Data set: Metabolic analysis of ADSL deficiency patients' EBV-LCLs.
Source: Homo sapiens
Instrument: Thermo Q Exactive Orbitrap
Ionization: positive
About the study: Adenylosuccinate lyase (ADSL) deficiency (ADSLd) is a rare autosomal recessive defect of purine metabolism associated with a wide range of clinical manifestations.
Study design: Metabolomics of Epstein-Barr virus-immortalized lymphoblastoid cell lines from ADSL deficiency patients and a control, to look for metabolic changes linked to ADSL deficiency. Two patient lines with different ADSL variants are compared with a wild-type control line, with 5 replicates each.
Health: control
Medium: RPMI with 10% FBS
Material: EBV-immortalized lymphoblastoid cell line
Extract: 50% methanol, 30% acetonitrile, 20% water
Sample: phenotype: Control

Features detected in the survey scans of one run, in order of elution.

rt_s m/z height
1272 482.405 3.5e5
1272 251.175 2.4e5
1272 251.164 1.5e5
1272 267.159 1.3e5
1272 238.144 1.1e5
1274 344.035 4.8e5
1274 98.984 4.7e5
1274 380.337 2.4e5
1274 286.201 1.5e5
1274 233.154 1.2e5
1274 225.148 1.2e5
1274 267.172 8.9e4
1274 239.128 8.8e4
1274 125.096 8.3e4
1274 109.065 8.1e4
1275 452.394 3.2e5
1275 134.081 1.4e5
1275 179.107 1.4e5
1275 223.133 1.3e5
1275 235.169 1.2e5
1275 230.248 1.1e5
1275 220.133 1.0e5
1275 168.102 9.6e4
1275 239.164 9.5e4
1275 89.060 9.3e4
1275 169.086 9.3e4
1275 330.218 8.7e4
1275 254.175 8.5e4
1275 154.123 8.5e4
1275 191.164 8.4e4
1275 99.067 8.3e4
1276 394.353 5.0e5
1276 173.081 1.4e5
1276 85.051 1.3e5
1276 212.109 9.1e4
1276 214.144 8.9e4
1276 154.044 8.3e4
1278 408.368 3.7e5
1278 197.117 2.7e5
1278 288.253 2.4e5
1278 237.196 1.9e5
1278 336.311 1.5e5
1278 224.164 1.3e5
1278 284.186 9.9e4
1278 268.191 9.5e4
1279 350.326 3.8e5
1279 181.122 1.7e5
1279 237.148 1.1e5
1279 131.118 1.0e5
1279 247.227 8.6e4
1279 238.180 8.4e4
1280 364.342 2.6e5
1280 139.050 1.2e5
1280 316.285 1.1e5
1281 208.170 1.4e5
1281 209.165 9.7e4
1281 249.149 9.1e4
1281 290.186 8.5e4
1283 279.159 9.4e5
1283 98.984 4.6e5
1283 198.185 1.6e5
1283 140.071 1.2e5
1283 301.141 9.5e4
1283 292.285 9.1e4
1283 211.133 8.9e4
1284 149.023 5.7e5
1284 306.300 1.1e5
1284 205.086 1.1e5
1285 200.201 1.5e5
1288 139.050 1.2e5
1294 161.092 9.3e4
1295 220.170 1.8e5
1295 212.106 1.7e5
1295 139.050 1.3e5
1295 247.180 1.0e5
1295 272.186 8.8e4
1297 139.123 9.5e4
1299 247.129 8.2e4
1302 250.988 2.3e5
1302 289.252 8.5e4
1304 183.113 8.3e4
1308 167.154 8.5e4
1311 181.170 1.9e5
1312 288.290 1.2e5
1318 680.480 9.0e4
1324 151.032 8.4e5
1324 98.984 4.1e5
1331 98.984 3.8e5
1332 242.914 8.1e4
1335 139.050 1.2e5
1340 139.050 1.2e5
1343 186.912 1.0e5
1344 212.087 1.2e5
1345 329.012 1.2e5
1352 212.085 1.3e5
1353 98.984 3.3e5
1364 414.850 8.4e4
1372 98.984 3.3e5
1380 98.984 3.7e5
1380 139.050 1.3e5
1381 537.166 8.6e4
1386 98.984 3.5e5
1386 315.301 1.1e5
1386 214.253 9.5e4
1387 212.085 1.1e5
1399 212.104 1.0e5
1402 98.984 3.3e5
1408 98.984 3.1e5
1415 98.984 3.1e5
1420 332.331 1.2e5
1429 98.984 3.5e5
1437 212.087 8.4e4
1441 98.984 3.1e5
1441 329.013 1.1e5
1450 98.984 3.2e5
1466 98.984 3.2e5
1478 139.050 1.3e5
1483 98.984 3.1e5
1490 98.984 3.0e5
1493 139.050 1.1e5
